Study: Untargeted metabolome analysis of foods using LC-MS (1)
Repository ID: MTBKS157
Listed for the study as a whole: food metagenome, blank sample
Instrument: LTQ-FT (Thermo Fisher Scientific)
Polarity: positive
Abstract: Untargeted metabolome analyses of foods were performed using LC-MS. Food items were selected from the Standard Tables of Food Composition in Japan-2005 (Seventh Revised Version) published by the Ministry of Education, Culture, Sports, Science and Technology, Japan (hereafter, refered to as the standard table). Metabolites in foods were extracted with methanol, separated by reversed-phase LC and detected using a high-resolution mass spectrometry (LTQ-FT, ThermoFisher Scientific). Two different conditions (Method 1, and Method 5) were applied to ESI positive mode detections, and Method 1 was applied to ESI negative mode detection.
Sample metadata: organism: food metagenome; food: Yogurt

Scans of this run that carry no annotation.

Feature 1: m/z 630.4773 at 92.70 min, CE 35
221.223 = 115
239.120 = 56
354.259 = 94
384.191 = 279
397.190 = 270
415.277 = 621
450.397 = 159
455.398 = 567
473.303 = 194
516.198 = 115
535.334 = 202
571.548 = 214
595.399 = 187
598.487 = 332
612.309 = 116
613.192 = 999
613.796 = 142

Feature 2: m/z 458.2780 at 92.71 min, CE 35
171.020 = 68
173.180 = 70
187.151 = 55
227.287 = 61
233.227 = 46
247.108 = 58
263.273 = 40
292.871 = 57
297.262 = 63
333.372 = 55
340.390 = 55
358.234 = 70
360.050 = 53
371.454 = 65
378.081 = 47
386.757 = 999
393.147 = 95
409.276 = 185
415.266 = 44
416.940 = 54
422.303 = 101
427.268 = 147
432.430 = 47
439.750 = 501
441.325 = 250
448.827 = 44
449.757 = 692

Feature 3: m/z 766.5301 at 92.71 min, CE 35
291.311 = 77
309.142 = 54
341.362 = 57
749.297 = 999

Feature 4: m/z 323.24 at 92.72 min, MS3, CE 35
135.061 = 42
142.931 = 49
149.019 = 104
155.462 = 185
162.795 = 40
164.927 = 45
168.992 = 350
182.904 = 218
186.968 = 58
193.096 = 83
205.091 = 48
221.072 = 47
225.124 = 42
229.772 = 61
231.176 = 109
245.306 = 73
246.938 = 103
279.705 = 54
287.228 = 96
295.133 = 154
305.282 = 999

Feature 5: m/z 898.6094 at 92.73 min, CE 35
309.013 = 73
351.046 = 46
397.358 = 77
422.762 = 40
425.117 = 49
485.242 = 81
552.789 = 45
618.247 = 57
646.457 = 56
820.430 = 46
838.217 = 95
863.624 = 41
881.494 = 762
882.415 = 999

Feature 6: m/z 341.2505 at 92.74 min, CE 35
169.115 = 41
173.004 = 42
295.312 = 43
305.151 = 49
323.345 = 999

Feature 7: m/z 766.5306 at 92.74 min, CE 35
288.250 = 75
309.168 = 184
334.937 = 101
408.363 = 107
425.102 = 104
622.998 = 211
694.675 = 70
731.040 = 428
749.293 = 999

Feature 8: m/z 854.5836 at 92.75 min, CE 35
300.104 = 380
312.361 = 258
355.034 = 268
379.016 = 53
485.177 = 58
501.525 = 48
617.288 = 48
794.504 = 166
795.918 = 109
838.542 = 999
839.435 = 471

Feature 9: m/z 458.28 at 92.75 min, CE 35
168.973 = 108
172.795 = 45
204.840 = 100
207.041 = 186
213.229 = 92
241.117 = 131
271.853 = 79
297.274 = 53
301.231 = 120
311.372 = 101
331.209 = 70
349.127 = 45
354.976 = 102
372.064 = 92
381.078 = 128
386.682 = 907
391.272 = 72
398.316 = 83
399.671 = 80
416.903 = 66
421.941 = 131
423.217 = 196
426.936 = 425
427.670 = 281
439.462 = 208
440.234 = 999
441.007 = 254
449.847 = 392

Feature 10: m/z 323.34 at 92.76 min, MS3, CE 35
106.717 = 83
125.018 = 50
133.087 = 56
141.041 = 216
143.052 = 171
145.004 = 86
151.361 = 142
161.047 = 65
164.599 = 86
167.016 = 43
169.098 = 677
179.043 = 137
183.055 = 370
189.030 = 93
197.108 = 138
243.232 = 81
245.338 = 227
247.246 = 376
265.594 = 128
277.582 = 60
279.041 = 70
286.881 = 43
295.302 = 231
305.347 = 999
307.115 = 96
313.173 = 58

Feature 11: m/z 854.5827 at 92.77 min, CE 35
291.301 = 80
353.144 = 53
397.264 = 46
440.698 = 103
516.761 = 65
730.943 = 69
749.198 = 117
793.407 = 66
818.828 = 51
836.784 = 57
837.451 = 999

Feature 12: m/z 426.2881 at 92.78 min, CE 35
179.087 = 105
205.204 = 75
244.978 = 122
252.257 = 73
257.845 = 41
263.195 = 93
281.337 = 355
313.211 = 67
314.318 = 69
315.670 = 73
328.188 = 59
332.389 = 77
336.154 = 272
339.348 = 172
354.034 = 56
357.211 = 212
368.259 = 67
370.203 = 45
377.298 = 313
381.199 = 158
388.067 = 82
390.482 = 159
398.308 = 43
408.074 = 999

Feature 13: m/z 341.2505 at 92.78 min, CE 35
142.946 = 44
172.995 = 51
211.041 = 53
247.102 = 45
305.094 = 43
323.245 = 999

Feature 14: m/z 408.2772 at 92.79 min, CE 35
145.989 = 240
171.050 = 48
180.957 = 97
183.009 = 162
191.218 = 85
201.157 = 205
220.175 = 86
251.313 = 60
286.945 = 185
287.685 = 88
302.985 = 40
338.067 = 70
343.260 = 152
359.306 = 379
361.382 = 107
363.370 = 110
367.289 = 162
372.342 = 94
372.973 = 127
377.235 = 192
390.338 = 999
391.140 = 431

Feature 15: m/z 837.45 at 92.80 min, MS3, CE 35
248.646 = 426
263.078 = 109
291.375 = 649
375.299 = 254
705.403 = 448
724.936 = 999
793.428 = 641
819.240 = 360

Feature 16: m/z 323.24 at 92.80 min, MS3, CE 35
92.908 = 117
107.285 = 123
114.713 = 118
120.939 = 117
124.980 = 205
135.170 = 77
143.103 = 177
145.092 = 277
151.219 = 259
154.990 = 198
169.186 = 853
181.399 = 166
182.956 = 208
199.251 = 188
205.234 = 77
207.238 = 158
211.009 = 165
245.458 = 204
247.498 = 247
255.516 = 119
265.373 = 117
267.358 = 167
277.506 = 193
281.395 = 155
287.327 = 321
295.112 = 999
303.529 = 300
305.390 = 987

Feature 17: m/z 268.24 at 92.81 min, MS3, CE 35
212.173 = 999

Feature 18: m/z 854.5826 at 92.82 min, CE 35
291.277 = 65
353.133 = 53
425.114 = 45
529.162 = 50
749.221 = 42
837.298 = 999

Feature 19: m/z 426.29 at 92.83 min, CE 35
140.183 = 65
160.931 = 85
202.968 = 57
210.137 = 50
228.001 = 43
265.841 = 127
281.211 = 159
284.098 = 54
286.209 = 59
297.197 = 56
319.304 = 106
357.309 = 56
359.062 = 119
372.866 = 50
376.425 = 62
377.764 = 46
380.335 = 48
381.205 = 46
384.206 = 43
391.304 = 94
407.966 = 999
408.778 = 218
409.382 = 50

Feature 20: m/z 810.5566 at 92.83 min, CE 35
299.051 = 70
334.758 = 88
557.291 = 65
573.032 = 44
667.655 = 42
705.466 = 58
793.319 = 999
794.192 = 539
794.842 = 119

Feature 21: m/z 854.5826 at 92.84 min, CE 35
335.151 = 46
353.405 = 64
387.452 = 40
618.548 = 45
621.824 = 41
661.469 = 44
690.006 = 51
712.308 = 52
751.544 = 62
838.325 = 999
839.482 = 488

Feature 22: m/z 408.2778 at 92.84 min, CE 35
123.008 = 131
187.008 = 226
191.176 = 111
225.158 = 141
233.042 = 166
243.914 = 174
259.286 = 154
268.799 = 41
286.964 = 318
294.314 = 82
308.301 = 82
314.373 = 78
323.303 = 120
341.178 = 471
374.453 = 93
377.037 = 358
390.306 = 999
391.145 = 274

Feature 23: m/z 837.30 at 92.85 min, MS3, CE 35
335.513 = 999
343.490 = 581
731.432 = 280
800.716 = 454

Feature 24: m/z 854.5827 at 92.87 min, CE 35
291.260 = 43
335.277 = 43
793.383 = 41
837.349 = 999

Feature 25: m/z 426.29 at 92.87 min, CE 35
133.005 = 53
136.879 = 111
138.900 = 140
140.869 = 76
146.905 = 76
174.888 = 145
195.178 = 65
211.890 = 59
235.160 = 65
263.322 = 70
270.206 = 196
281.338 = 65
283.354 = 135
296.300 = 59
314.284 = 230
319.385 = 504
336.076 = 661
336.892 = 81
354.195 = 243
357.279 = 351
381.055 = 300
395.244 = 145
408.292 = 999

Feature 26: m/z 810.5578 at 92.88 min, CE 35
278.852 = 81
291.177 = 171
347.992 = 40
422.938 = 40
425.484 = 129
431.361 = 59
441.311 = 78
486.300 = 49
573.857 = 68
581.508 = 71
584.149 = 88
662.219 = 52
682.643 = 74
688.638 = 81
751.221 = 48
793.381 = 999
794.282 = 562

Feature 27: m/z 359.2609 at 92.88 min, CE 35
247.217 = 70
251.171 = 382
265.304 = 103
315.302 = 44
323.252 = 89
340.698 = 67
341.359 = 999

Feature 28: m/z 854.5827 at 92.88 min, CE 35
334.955 = 58
355.166 = 95
387.795 = 47
662.630 = 41
750.385 = 46
795.176 = 40
838.377 = 999
839.323 = 498

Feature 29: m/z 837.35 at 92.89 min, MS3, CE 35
247.246 = 512
361.297 = 504
429.101 = 532
441.384 = 550
475.627 = 241
529.204 = 527
648.400 = 370
793.154 = 645
800.556 = 785
819.345 = 999

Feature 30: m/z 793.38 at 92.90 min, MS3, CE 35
261.568 = 451
291.239 = 287
380.928 = 101
513.082 = 209
529.787 = 614
573.573 = 301
651.535 = 874
676.979 = 101
705.553 = 874
749.487 = 999
774.571 = 101

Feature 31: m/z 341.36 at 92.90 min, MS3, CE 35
119.024 = 128
120.901 = 141
145.045 = 388
148.949 = 84
159.002 = 534
167.294 = 198
173.127 = 173
187.248 = 71
229.346 = 78
233.238 = 261
239.370 = 77
245.473 = 115
247.516 = 357
249.478 = 172
251.355 = 389
264.076 = 90
269.398 = 97
305.317 = 363
320.976 = 109
323.297 = 999

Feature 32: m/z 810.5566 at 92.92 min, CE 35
254.960 = 41
291.261 = 132
335.181 = 47
705.572 = 54
749.321 = 59
793.301 = 999
794.476 = 565

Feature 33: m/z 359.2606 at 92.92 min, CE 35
247.185 = 106
251.273 = 248
265.265 = 122
341.351 = 999

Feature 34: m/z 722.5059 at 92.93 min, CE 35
220.942 = 40
291.007 = 138
397.108 = 44
485.119 = 110
686.968 = 41
705.367 = 999

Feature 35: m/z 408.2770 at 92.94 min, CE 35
131.003 = 66
147.149 = 105
156.971 = 57
169.100 = 64
203.116 = 52
263.267 = 48
265.264 = 341
285.321 = 50
300.999 = 79
306.020 = 56
318.888 = 123
325.402 = 52
327.194 = 68
353.403 = 110
357.178 = 47
358.933 = 247
361.913 = 120
363.148 = 45
373.132 = 290
376.267 = 59
377.201 = 59
390.315 = 999
391.121 = 203

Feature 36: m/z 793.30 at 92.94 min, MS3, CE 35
265.436 = 299
273.155 = 158
305.313 = 301
309.259 = 751
334.996 = 999
410.425 = 193
581.544 = 193
667.247 = 161
761.343 = 231

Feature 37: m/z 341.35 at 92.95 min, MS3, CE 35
106.874 = 264
121.367 = 89
122.613 = 165
133.115 = 335
134.942 = 165
145.177 = 200
148.891 = 65
151.133 = 153
159.045 = 119
161.156 = 305
165.205 = 165
173.018 = 999
187.223 = 475
188.794 = 71
231.405 = 112
233.340 = 724
235.412 = 48
247.409 = 485
251.397 = 795
259.547 = 171
323.373 = 806

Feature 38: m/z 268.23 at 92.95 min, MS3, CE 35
212.196 = 999
252.175 = 62

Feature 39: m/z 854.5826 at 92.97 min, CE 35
291.305 = 84
378.903 = 51
485.028 = 58
749.392 = 45
794.518 = 45
837.280 = 999
838.372 = 584

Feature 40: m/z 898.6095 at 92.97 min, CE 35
528.933 = 82
881.446 = 999

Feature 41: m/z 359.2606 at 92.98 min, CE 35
251.265 = 199
265.312 = 139
341.310 = 999

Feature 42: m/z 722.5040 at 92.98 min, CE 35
309.019 = 52
334.915 = 92
397.077 = 60
499.163 = 42
675.816 = 82
703.594 = 47
705.327 = 999
706.095 = 46

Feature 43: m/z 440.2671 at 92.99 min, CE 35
139.010 = 84
146.895 = 94
172.919 = 87
187.231 = 113
189.160 = 65
209.754 = 127
225.239 = 159
254.079 = 80
263.122 = 133
265.177 = 91
273.185 = 83
283.350 = 57
285.221 = 89
339.175 = 184
345.776 = 196
364.930 = 161
375.674 = 106
377.339 = 77
382.183 = 69
387.261 = 248
394.865 = 120
396.316 = 111
399.387 = 182
404.951 = 193
409.439 = 167
421.419 = 290
422.222 = 999
423.317 = 107

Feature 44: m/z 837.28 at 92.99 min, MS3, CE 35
317.155 = 999
343.382 = 194
376.214 = 121
395.925 = 180
695.704 = 363
819.767 = 582

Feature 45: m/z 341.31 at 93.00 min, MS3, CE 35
109.123 = 108
110.686 = 72
121.104 = 84
130.929 = 41
133.013 = 126
135.076 = 90
144.971 = 140
146.921 = 72
151.062 = 65
159.174 = 63
163.226 = 65
173.194 = 426
185.128 = 51
187.015 = 70
205.223 = 45
215.269 = 98
231.325 = 52
233.255 = 999
247.184 = 424
250.188 = 105
251.311 = 636
257.302 = 61
285.293 = 142
286.790 = 97
300.986 = 55
323.344 = 394

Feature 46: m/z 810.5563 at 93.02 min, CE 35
291.270 = 161
317.298 = 48
397.324 = 52
573.318 = 65
749.522 = 75
792.848 = 139
793.509 = 999

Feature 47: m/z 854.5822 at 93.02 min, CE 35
309.020 = 66
335.234 = 134
514.434 = 51
573.274 = 78
643.627 = 74
712.092 = 80
794.524 = 106
819.669 = 45
837.326 = 999
838.335 = 647

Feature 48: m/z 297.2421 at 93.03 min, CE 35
239.163 = 69
279.201 = 999

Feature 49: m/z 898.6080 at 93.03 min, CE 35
309.026 = 210
335.128 = 162
341.245 = 153
378.822 = 84
399.472 = 78
465.046 = 60
478.990 = 91
573.389 = 77
661.465 = 47
789.274 = 64
793.238 = 290
837.409 = 346
881.509 = 999

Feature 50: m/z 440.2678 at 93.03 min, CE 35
146.814 = 69
170.989 = 53
186.959 = 93
221.162 = 64
241.290 = 72
254.091 = 55
267.256 = 53
284.191 = 75
295.281 = 116
297.352 = 73
305.212 = 88
342.008 = 102
344.071 = 62
350.092 = 74
357.283 = 96
364.702 = 59
366.106 = 62
366.993 = 54
368.164 = 55
370.045 = 62
373.178 = 99
391.189 = 166
404.185 = 152
405.279 = 102
422.169 = 999
423.238 = 144
425.142 = 56
430.799 = 92

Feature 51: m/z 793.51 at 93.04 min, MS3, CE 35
293.071 = 381
309.051 = 999
335.197 = 811
446.785 = 449
667.070 = 293
705.161 = 438
749.752 = 203
